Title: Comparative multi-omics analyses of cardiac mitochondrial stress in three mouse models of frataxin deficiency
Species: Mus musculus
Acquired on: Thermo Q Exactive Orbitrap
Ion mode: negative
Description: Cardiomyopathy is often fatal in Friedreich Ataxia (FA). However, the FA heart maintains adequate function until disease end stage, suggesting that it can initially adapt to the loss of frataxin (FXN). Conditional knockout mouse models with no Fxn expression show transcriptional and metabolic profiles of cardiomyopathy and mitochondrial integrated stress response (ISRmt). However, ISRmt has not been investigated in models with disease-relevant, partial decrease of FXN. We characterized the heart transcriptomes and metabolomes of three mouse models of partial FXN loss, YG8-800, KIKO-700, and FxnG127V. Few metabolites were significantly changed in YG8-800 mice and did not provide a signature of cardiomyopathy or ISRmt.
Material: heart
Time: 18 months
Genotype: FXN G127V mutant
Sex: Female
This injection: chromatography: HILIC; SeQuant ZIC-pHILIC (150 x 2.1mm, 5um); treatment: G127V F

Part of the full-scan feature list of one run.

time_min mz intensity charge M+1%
10.99 471.070 3.5e5 - -
10.99 360.087 2.9e5 1 18
10.99 281.027 1.9e5 - -
11.01 404.014 2.7e5 1 12
11.01 425.982 1.8e5 - -
11.03 521.151 5.9e5 1 20
11.05 133.052 3.3e5 - -
11.05 299.037 1.9e5 - -
11.07 664.117 5.5e6 1 24
11.07 75.009 7.2e5 - -
11.07 538.083 3.0e5 1 19
11.07 73.794 2.3e5 - -
11.07 77.016 2.0e5 - -
11.09 693.118 4.7e6 1 25
11.09 131.082 2.4e6 - -
11.09 99.009 2.3e5 - -
11.11 346.055 5.1e7 1 10
11.15 346.073 2.3e5 - -
11.19 529.121 3.3e5 1 17
11.19 428.058 1.9e5 1 13
11.21 242.080 2.4e6 1 7
11.21 168.043 1.3e6 1 4
11.23 89.024 7.0e6 - -
11.23 653.139 1.3e6 1 25
11.25 130.087 4.0e5 - -
11.27 122.025 2.9e5 - -
11.29 89.024 6.8e6 - -
11.29 117.019 1.5e6 - -
11.29 88.004 1.2e6 - -
11.31 306.076 1.6e7 1 10
11.33 613.160 3.0e5 1 27
11.35 328.058 2.9e5 1 11
11.39 155.002 2.9e5 - -
11.39 114.020 2.8e5 - -
11.41 89.024 6.3e6 - -
11.41 195.051 2.3e6 1 6
11.41 324.093 8.2e5 - -
11.41 131.035 5.6e5 - -
11.41 174.017 2.3e5 - -
11.44 175.025 1.5e6 1 8
11.52 146.046 5.1e7 1 0
11.52 147.049 2.9e6 1 2
11.52 196.028 2.2e6 1 5
11.52 102.056 1.2e6 1 5
11.54 315.081 7.6e5 1 10
11.56 286.060 1.7e6 1 9
11.56 146.040 2.9e5 - -
11.56 682.127 2.5e5 1 24
11.56 146.041 2.3e5 - -
11.56 337.063 2.0e5 - -
11.62 229.083 3.0e5 1 10
11.62 272.054 2.1e5 - -
11.64 382.550 4.0e5 2 27
11.64 251.052 3.7e5 - -
11.64 160.061 2.5e5 1 8
11.66 165.019 2.2e6 1 8
11.68 547.121 2.7e5 1 19
11.72 253.050 4.8e5 1 7
11.75 132.030 1.3e7 1 4
11.75 103.040 2.7e6 - -
11.75 119.035 2.6e6 - -
11.75 155.002 3.0e5 - -
11.77 114.020 3.2e5 1 6
11.77 287.050 2.7e5 - -
11.83 188.056 5.5e5 1 8
11.85 145.050 4.2e5 - -
11.87 161.045 1.3e6 1 7
11.90 215.033 8.1e5 1 7
11.92 239.077 3.4e6 1 8
11.92 179.056 2.3e6 1 7
11.94 204.051 4.6e5 1 9
11.94 324.087 1.9e5 1 12
11.96 300.049 4.1e5 1 9
11.96 253.009 2.4e5 - -
12.00 71.014 5.4e5 - -
12.02 175.025 2.9e6 1 7
12.02 270.932 4.1e5 - -
12.02 78.959 3.5e5 - -
12.04 343.020 6.5e6 1 7
12.04 347.038 7.4e5 1 10
12.04 115.004 5.8e5 1 5
12.04 312.025 3.3e5 1 7
12.04 135.971 3.0e5 - -
12.04 157.014 2.0e5 1 9
12.06 171.006 1.8e7 1 3
12.06 140.012 3.4e6 - -
12.06 229.012 6.4e5 - -
12.06 515.033 2.5e5 1 13
12.08 174.040 3.4e6 - -
12.08 401.025 2.7e5 1 9
12.11 558.064 1.2e6 1 18
12.11 381.044 3.9e5 - -
12.13 89.024 5.6e6 - -
12.15 363.033 7.4e5 - -
12.17 174.040 4.9e6 1 7
12.19 495.042 5.0e5 1 13
12.25 323.028 2.1e6 1 10
12.25 155.002 2.6e5 - -
12.27 210.028 1.5e6 1 4
12.30 303.032 9.8e5 1 7
12.30 255.075 4.8e5 - -
12.32 426.022 4.4e6 1 11
12.34 161.045 3.1e6 1 7
12.34 143.035 3.8e5 - -
12.34 156.030 1.8e5 - -
12.36 209.030 7.6e5 1 7
12.38 191.020 2.6e6 1 7
12.38 243.027 9.8e5 1 8
12.38 101.024 6.4e5 - -
12.38 361.018 4.4e5 1 11
12.38 168.991 4.2e5 - -
12.38 383.047 2.0e5 1 16
12.38 239.034 1.9e5 - -
12.40 606.074 1.6e6 1 22
12.40 401.057 2.7e5 - -
12.40 379.028 2.1e5 1 12
12.42 302.533 2.8e5 - -
12.49 96.969 1.8e6 - -
12.49 445.053 1.1e6 1 13
12.49 151.015 9.9e5 - -
12.49 193.035 2.2e5 1 12
12.51 347.039 1.0e6 1 12
12.51 485.101 4.6e5 1 17
12.53 224.023 1.9e6 1 6
12.53 78.959 5.4e5 - -
12.53 245.012 3.3e5 1 11
12.53 122.025 3.2e5 - -
12.53 288.997 2.7e5 - -
12.53 307.007 2.2e5 - -
12.53 322.000 2.2e5 - -
12.55 73.029 1.8e6 - -
12.55 117.015 4.9e5 - -
12.55 117.014 2.0e5 - -
12.57 78.959 1.5e6 - -
12.57 229.012 7.9e5 1 4
12.57 445.017 3.0e5 1 12
12.57 242.047 2.4e5 2 16
12.59 117.019 7.5e7 1 5
12.59 147.030 5.1e6 - -
12.59 326.989 4.9e5 1 6
12.59 96.966 2.1e5 - -
12.61 99.009 1.0e6 - -
12.61 214.996 9.3e5 - -
12.61 390.900 7.9e5 - -
12.61 412.882 3.7e5 - -
12.61 314.905 3.3e5 - -
12.61 322.044 3.3e5 - -
12.61 488.877 3.0e5 - -
12.63 96.969 2.7e7 1 0
12.63 194.946 2.3e7 1 0
12.63 176.936 8.3e6 - -
12.63 292.923 6.3e6 1 1
12.63 78.959 1.9e6 - -
12.63 512.822 4.5e5 - -
12.63 117.016 4.0e5 - -
12.63 414.846 3.3e5 - -
12.65 148.033 3.0e5 - -
12.65 138.020 2.5e5 - -
12.65 116.986 2.2e5 - -
12.65 174.947 2.1e5 - -
12.67 132.946 3.6e5 - -
12.69 96.973 1.9e5 - -
12.71 178.973 2.1e5 - -
12.73 128.035 4.3e6 - -
12.78 356.999 6.5e6 1 7
12.80 259.022 1.4e7 1 7
12.80 454.976 7.3e5 1 9
12.80 476.958 2.1e5 - -
12.82 89.024 5.0e6 - -
12.86 261.026 2.9e5 1 10
12.88 519.052 2.7e6 1 14
12.90 127.015 2.9e5 - -
12.94 110.025 3.6e5 - -
12.97 87.009 4.9e5 - -
12.99 103.004 1.5e6 1 3
13.03 96.969 4.5e6 - -
13.03 196.895 3.9e5 - -
13.05 101.024 6.2e5 - -
13.05 145.014 3.6e5 1 7
13.09 216.928 2.1e5 - -
13.12 115.004 1.8e6 - -
13.12 122.025 3.0e5 - -
13.18 133.009 4.5e5 - -
13.18 133.018 3.8e5 - -
13.20 112.999 4.1e5 - -
13.20 230.991 2.4e5 - -
13.22 275.022 1.1e6 1 9
13.22 87.009 4.8e5 - -
13.22 308.992 2.0e5 - -
13.24 133.014 6.1e7 1 0
13.24 89.024 4.9e6 - -
13.24 134.017 2.8e6 1 1
13.24 88.004 1.2e6 - -
13.24 116.035 6.2e5 - -
13.24 155.002 2.7e5 - -
13.26 138.020 2.5e5 - -
13.26 274.025 2.3e5 1 15
13.29 74.025 2.8e5 - -
13.31 115.004 3.8e6 1 5
13.31 362.051 1.3e6 1 11
